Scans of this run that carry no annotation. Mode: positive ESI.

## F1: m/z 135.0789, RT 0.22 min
84.0319 115 / 93.0448 999 / 94.0526 819 / 135.0791 636

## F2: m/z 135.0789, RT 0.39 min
84.0319 104 / 93.0448 999 / 94.0526 833 / 135.0791 644

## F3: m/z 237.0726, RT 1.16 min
55.0547 102 / 56.9652 98 / 67.0546 143 / 69.0703 111 / 81.0700 279 / 87.0440 254 / 93.0699 100 / 95.0491 123 / 95.0854 156 / 97.0647 125 / 99.0441 104 / 105.0699 112 / 107.0856 147 / 109.0647 277 / 109.1006 110 / 112.0759 102 / 119.0856 113 / 120.0806 138 / 121.1013 100 / 123.0806 125 / 131.0855 139 / 135.0800 101 / 149.0961 132 / 151.0392 109 / 155.1068 99 / 166.0863 257 / 167.0701 100 / 172.9525 156 / 183.9126 139 / 197.0483 101 / 213.0430 131 / 213.9224 318 / 215.0589 318 / 219.1006 252 / 219.1388 140 / 237.0735 999

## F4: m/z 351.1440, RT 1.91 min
95.0854 71 / 99.0440 88 / 105.0697 204 / 107.0852 53 / 121.0646 191 / 122.0971 72 / 123.0440 63 / 123.0804 86 / 161.0602 48 / 167.0703 100 / 179.0850 58 / 193.0855 64 / 196.0885 93 / 205.0867 193 / 207.0798 62 / 209.0963 221 / 211.0724 52 / 211.1116 192 / 212.0841 62 / 219.0951 57 / 224.0842 77 / 225.0908 109 / 227.1070 84 / 237.0914 192 / 239.1063 808 / 255.1005 358 / 271.0475 69 / 283.0960 991 / 291.1541 79 / 293.1361 301 / 303.1223 203 / 305.0444 57 / 315.1221 741 / 329.0549 62 / 333.1333 270 / 351.1410 999

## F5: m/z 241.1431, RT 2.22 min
71.0494 219 / 81.0701 100 / 83.0493 95 / 85.0649 87 / 93.0699 137 / 95.0492 230 / 95.0855 139 / 97.0649 192 / 99.0441 999 / 99.0805 103 / 107.0855 186 / 109.0649 150 / 111.0804 139 / 113.0597 112 / 119.0856 147 / 121.1009 97 / 123.0804 385 / 125.0598 102 / 125.0960 146 / 128.0706 115 / 135.0805 165 / 135.1169 89 / 137.0962 145 / 139.0753 86 / 141.0909 180 / 145.1012 102 / 149.0964 91 / 159.1169 124 / 163.1119 254 / 165.0912 173 / 177.1275 118 / 181.1222 133 / 205.1224 266 / 223.0985 98 / 223.1323 297 / 241.1411 541

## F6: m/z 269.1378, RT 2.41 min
71.0494 181 / 81.0700 508 / 83.0492 151 / 85.0648 182 / 93.0700 264 / 95.0491 211 / 95.0856 721 / 97.0650 152 / 99.0441 465 / 99.0804 152 / 105.0700 272 / 107.0856 191 / 109.0648 275 / 111.0804 209 / 114.0664 156 / 121.0646 150 / 123.0804 910 / 125.0596 167 / 125.0963 139 / 127.0754 165 / 129.0546 385 / 131.0852 135 / 135.0804 174 / 141.0910 999 / 145.1015 190 / 149.0964 162 / 173.0961 241 / 175.1116 144 / 187.1115 164 / 191.1069 163 / 205.1220 155 / 215.1070 164 / 233.1176 168 / 233.1537 197 / 251.1269 298 / 269.1353 755

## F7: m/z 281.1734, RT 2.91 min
71.0494 44 / 81.0701 57 / 83.0493 38 / 93.0700 61 / 95.0492 51 / 95.0855 68 / 97.0649 54 / 99.0440 106 / 105.0700 49 / 107.0493 46 / 107.0854 65 / 109.0648 71 / 109.1011 46 / 111.0804 56 / 119.0854 42 / 123.0417 131 / 123.0804 51 / 125.0597 48 / 125.0961 37 / 127.1118 39 / 133.1013 57 / 135.0805 50 / 137.0598 39 / 137.0962 67 / 149.0963 41 / 165.0911 55 / 175.1118 47 / 177.0914 42 / 183.1018 48 / 203.1068 43 / 205.1225 49 / 245.1543 66 / 249.1111 57 / 263.1277 45 / 263.1634 116 / 281.1719 999

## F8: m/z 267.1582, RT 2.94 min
81.0700 102 / 93.0700 79 / 95.0491 71 / 95.0856 113 / 99.0441 209 / 101.0597 77 / 105.0336 87 / 107.0856 102 / 109.0649 86 / 111.0805 75 / 119.0855 83 / 121.0648 92 / 121.1011 106 / 123.0804 127 / 125.0961 83 / 131.0854 137 / 133.1011 72 / 135.0804 90 / 145.1012 172 / 149.0962 87 / 161.0962 74 / 167.1069 73 / 171.1167 175 / 173.0963 187 / 185.1321 87 / 189.1276 177 / 191.1067 251 / 203.1429 82 / 207.1378 78 / 209.1172 175 / 213.1273 96 / 231.1379 316 / 249.1120 165 / 249.1482 283 / 249.1970 93 / 267.1566 999

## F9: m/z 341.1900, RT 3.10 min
71.0495 502 / 81.0702 510 / 83.0493 388 / 85.0648 380 / 93.0700 564 / 95.0492 666 / 95.0856 601 / 97.0646 455 / 99.0441 999 / 107.0856 620 / 109.0649 715 / 109.1012 411 / 111.0805 745 / 119.0855 446 / 121.0646 380 / 121.1010 445 / 123.0803 732 / 125.0594 404 / 125.0962 714 / 127.1117 528 / 133.1013 436 / 135.0804 616 / 137.0599 614 / 137.0958 469 / 145.1014 323 / 149.0962 456 / 151.0748 356 / 153.0912 568 / 155.1066 483 / 165.0910 456 / 167.0698 342 / 167.1071 330 / 287.1638 490 / 305.1744 675 / 323.1827 364 / 341.1928 626

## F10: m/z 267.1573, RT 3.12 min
81.0701 165 / 85.0649 97 / 93.0700 145 / 95.0493 114 / 95.0856 150 / 97.0648 131 / 99.0441 253 / 101.0598 117 / 105.0338 101 / 105.0699 112 / 107.0856 144 / 109.0649 155 / 111.0804 114 / 119.0855 142 / 121.1013 182 / 123.0805 201 / 125.0598 114 / 135.0806 114 / 145.1012 124 / 149.0962 141 / 151.0755 202 / 152.0829 137 / 163.1121 101 / 165.0907 94 / 166.0626 112 / 167.1067 100 / 171.1171 108 / 179.1068 92 / 189.1278 143 / 191.1070 174 / 207.1377 90 / 209.1173 248 / 231.1383 144 / 249.1482 198 / 249.1977 171 / 267.1567 999

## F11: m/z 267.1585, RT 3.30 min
71.0495 178 / 81.0701 250 / 85.0648 175 / 93.0700 245 / 95.0855 286 / 97.0648 191 / 99.0441 348 / 101.0596 242 / 105.0700 158 / 107.0855 310 / 109.0648 206 / 109.1014 182 / 111.0804 202 / 119.0855 206 / 121.1012 344 / 123.0805 270 / 127.1117 157 / 133.1010 180 / 135.0804 285 / 137.0963 123 / 139.0754 122 / 145.1015 166 / 147.1170 182 / 149.0964 188 / 163.1116 176 / 167.1068 165 / 171.1167 183 / 181.1223 123 / 183.1019 130 / 189.1274 162 / 191.1068 243 / 207.1385 143 / 209.1173 312 / 231.1382 226 / 249.1485 443 / 267.1562 999

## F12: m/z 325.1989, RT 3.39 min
67.0546 198 / 71.0495 233 / 81.0700 344 / 83.0493 456 / 85.0649 265 / 93.0699 394 / 95.0492 255 / 95.0856 528 / 97.0649 220 / 99.0442 516 / 99.0806 217 / 105.0700 231 / 107.0855 408 / 109.0649 416 / 109.1013 333 / 111.0806 258 / 119.0855 271 / 121.1011 259 / 123.0805 402 / 125.0961 408 / 127.0754 277 / 131.0856 208 / 133.1015 275 / 135.0804 331 / 137.0961 342 / 145.1009 214 / 149.0963 320 / 151.0756 242 / 153.0907 306 / 161.0962 197 / 165.0910 203 / 183.1018 194 / 271.1688 272 / 289.1786 732 / 307.1900 554 / 325.1985 999

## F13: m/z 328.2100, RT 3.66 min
71.0495 395 / 81.0701 503 / 93.0699 555 / 95.0857 607 / 97.0648 345 / 99.0440 900 / 99.0806 360 / 105.0701 352 / 107.0856 671 / 109.0649 462 / 109.1013 497 / 111.0804 381 / 119.0855 375 / 121.1014 557 / 123.0806 529 / 125.0961 501 / 127.0756 386 / 127.1118 471 / 135.0806 376 / 137.0965 311 / 139.1119 302 / 149.0961 430 / 151.1118 292 / 153.0911 428 / 155.1067 418 / 163.1121 491 / 205.1224 999 / 206.1254 293 / 209.1173 354 / 223.1331 967 / 267.1595 631 / 275.1645 295 / 291.1947 837 / 292.1986 335 / 293.1743 539 / 309.2060 311

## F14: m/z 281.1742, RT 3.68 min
55.0548 282 / 67.0546 368 / 69.0703 326 / 71.0495 682 / 71.0858 283 / 81.0702 594 / 83.0493 305 / 91.0544 404 / 93.0700 638 / 95.0490 394 / 95.0855 725 / 99.0441 496 / 99.0804 489 / 105.0332 322 / 105.0697 307 / 107.0856 622 / 109.0648 524 / 109.1014 429 / 111.0803 377 / 119.0856 490 / 121.0650 317 / 121.1013 430 / 123.0805 995 / 125.0964 405 / 127.1118 610 / 131.0856 421 / 133.1011 430 / 135.0803 426 / 137.0961 442 / 145.1010 286 / 149.0958 324 / 151.1118 288 / 153.0907 333 / 245.1539 379 / 263.1634 623 / 281.1726 999

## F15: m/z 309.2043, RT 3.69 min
57.0340 112 / 59.0496 104 / 71.0495 147 / 71.0859 82 / 81.0701 106 / 85.0649 101 / 93.0699 143 / 95.0856 144 / 99.0441 417 / 99.0804 120 / 105.0700 84 / 107.0855 190 / 109.0648 176 / 109.1012 128 / 119.0855 123 / 121.1013 87 / 123.0805 185 / 125.0961 125 / 127.1117 279 / 133.1011 107 / 135.0804 118 / 137.0957 117 / 145.1011 104 / 147.0805 84 / 151.1119 99 / 153.0913 95 / 155.1066 111 / 163.1117 193 / 165.0912 88 / 187.1119 83 / 193.1222 162 / 205.1224 695 / 223.1331 456 / 273.1845 185 / 291.1944 463 / 309.2018 999

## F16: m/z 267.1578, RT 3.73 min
71.0495 47 / 71.0859 65 / 81.0700 118 / 85.0649 80 / 93.0700 76 / 95.0491 67 / 95.0854 93 / 97.0647 75 / 99.0440 97 / 99.0803 52 / 101.0597 59 / 105.0699 55 / 107.0854 93 / 109.0650 75 / 109.1012 64 / 111.0806 79 / 119.0855 73 / 121.1013 114 / 123.0806 88 / 125.0598 56 / 133.1012 59 / 137.0598 91 / 137.0959 48 / 145.1008 51 / 147.1169 65 / 149.0961 63 / 167.1068 47 / 189.1275 52 / 191.1071 73 / 203.1431 53 / 207.1364 66 / 209.1172 182 / 231.1377 75 / 249.1482 152 / 249.1834 73 / 267.1565 999

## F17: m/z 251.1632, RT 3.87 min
59.0496 175 / 67.0546 216 / 69.0702 139 / 71.0494 176 / 71.0857 136 / 81.0700 401 / 85.0649 200 / 93.0699 333 / 95.0491 190 / 95.0855 420 / 97.0646 135 / 99.0803 152 / 105.0698 176 / 107.0855 410 / 109.0651 171 / 109.1013 267 / 111.0803 194 / 119.0855 185 / 121.1011 246 / 123.0805 208 / 123.1169 152 / 125.0959 142 / 131.0856 186 / 133.1011 219 / 135.0802 192 / 135.1167 212 / 145.1010 191 / 147.1169 196 / 149.0958 140 / 151.1116 167 / 163.1118 130 / 191.1071 160 / 232.1331 158 / 233.1534 302 / 233.1888 147 / 251.1623 999

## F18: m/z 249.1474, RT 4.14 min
56.9653 46 / 57.0704 49 / 59.0496 106 / 67.0546 66 / 69.0339 45 / 69.0703 43 / 81.0701 56 / 85.0649 56 / 91.0543 42 / 93.0700 68 / 95.0855 85 / 99.0442 42 / 105.0698 68 / 107.0856 80 / 109.0649 73 / 109.1011 96 / 111.0805 52 / 121.0648 132 / 121.1013 79 / 123.0805 50 / 125.0963 131 / 131.0854 44 / 133.1012 85 / 135.0805 91 / 143.0857 44 / 145.1016 77 / 147.1168 49 / 149.0961 51 / 171.1169 44 / 189.1276 72 / 203.1431 48 / 205.0991 49 / 228.1014 80 / 231.1383 84 / 231.1742 50 / 249.1464 999

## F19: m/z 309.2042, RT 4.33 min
57.0704 147 / 67.0546 145 / 69.0703 159 / 71.0494 234 / 71.0858 207 / 79.0543 151 / 81.0700 225 / 85.0649 153 / 93.0699 336 / 95.0855 375 / 97.0648 143 / 99.0440 390 / 99.0804 264 / 105.0697 171 / 107.0855 283 / 109.0647 261 / 109.1012 190 / 119.0856 230 / 121.1010 211 / 123.0804 325 / 125.0961 170 / 127.1118 177 / 133.1012 162 / 135.0805 152 / 137.0960 207 / 149.0961 153 / 151.1116 189 / 163.1121 173 / 165.0909 150 / 193.1225 268 / 205.1223 458 / 223.1330 300 / 245.0700 218 / 273.1846 311 / 291.1947 839 / 309.2021 999

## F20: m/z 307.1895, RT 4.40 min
55.0548 82 / 57.0704 151 / 59.0497 272 / 67.0546 177 / 69.0702 82 / 79.0545 108 / 81.0700 131 / 85.0649 119 / 93.0700 126 / 95.0856 93 / 97.0649 111 / 105.0700 78 / 107.0491 84 / 107.0856 208 / 109.0649 87 / 109.1012 176 / 119.0855 71 / 123.0804 122 / 125.0961 141 / 135.0805 142 / 149.0962 102 / 153.0914 87 / 163.0755 585 / 163.1118 146 / 165.0912 83 / 171.1019 126 / 175.1118 85 / 191.1068 159 / 205.1225 999 / 206.1261 71 / 243.1745 104 / 261.1851 102 / 271.1691 92 / 289.1795 858 / 290.1819 90 / 307.1876 621

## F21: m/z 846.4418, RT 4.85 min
107.0855 43 / 119.0855 999 / 135.0803 294 / 415.2113 105

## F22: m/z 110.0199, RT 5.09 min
67.0546 94 / 77.9989 62 / 87.0041 999 / 96.0093 120

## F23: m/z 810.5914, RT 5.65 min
86.0965 111 / 124.9998 45 / 184.0733 999 / 264.2682 154

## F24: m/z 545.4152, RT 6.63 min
233.1148 999 / 234.1176 44 / 261.1458 117 / 545.4165 339

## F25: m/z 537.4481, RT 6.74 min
281.2948 53 / 282.2786 227 / 283.1873 98 / 299.3055 42 / 311.2186 842 / 312.2222 34 / 537.4490 999

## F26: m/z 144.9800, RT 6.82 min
62.9295 178 / 103.9555 100 / 121.9661 999 / 144.9821 83

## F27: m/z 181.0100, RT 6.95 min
57.9352 46 / 97.0636 72 / 98.9612 89 / 116.9719 999 / 139.0740 121 / 139.9879 551

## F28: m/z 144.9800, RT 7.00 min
62.9295 174 / 103.9556 102 / 121.9662 999 / 144.9822 73

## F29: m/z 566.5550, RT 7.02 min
82.0652 44 / 252.2686 101 / 264.2684 999 / 265.2720 58 / 282.2784 203 / 310.3082 109 / 548.5378 43

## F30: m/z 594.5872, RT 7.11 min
82.0655 42 / 95.0858 47 / 142.9388 65 / 236.2374 127 / 252.2686 98 / 264.2683 999 / 265.2725 81 / 282.2787 114 / 292.2997 84 / 309.3261 89 / 310.3082 229 / 311.3134 91 / 327.3372 48 / 576.5727 56

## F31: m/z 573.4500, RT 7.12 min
233.1148 999 / 234.1185 59 / 261.1457 143 / 573.4464 365

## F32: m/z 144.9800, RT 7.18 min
62.9295 175 / 103.9555 106 / 121.9661 999 / 144.9821 69

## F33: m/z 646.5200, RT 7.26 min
81.0701 42 / 95.0855 52 / 233.0764 62 / 252.2684 85 / 262.2525 98 / 264.2682 999 / 282.2787 98 / 309.2571 101 / 337.2512 78 / 355.2635 213 / 361.2351 181 / 362.2393 47 / 646.5168 55

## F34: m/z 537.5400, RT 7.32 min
107.0854 40 / 111.0442 93 / 133.1014 41 / 161.0964 60 / 179.1065 41 / 252.2686 69 / 262.2531 48 / 264.2684 309 / 265.2717 103 / 281.2947 314 / 282.2785 999 / 283.2817 70 / 299.3050 235 / 537.5347 66

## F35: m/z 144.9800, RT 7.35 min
62.9295 174 / 103.9556 110 / 121.9662 999 / 144.9822 72

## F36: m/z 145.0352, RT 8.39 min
84.9599 999 / 102.9703 247 / 120.9809 129 / 121.9662 91 / 122.0193 521

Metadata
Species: Homo sapiens
Acquired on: Q Exactive
Clinical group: healthy
Extract: ethanol-water (9:1)
Method: C18 positive ESI, Q Exactive
Material: anal region
Study: Amerindians UrbanizationGradient
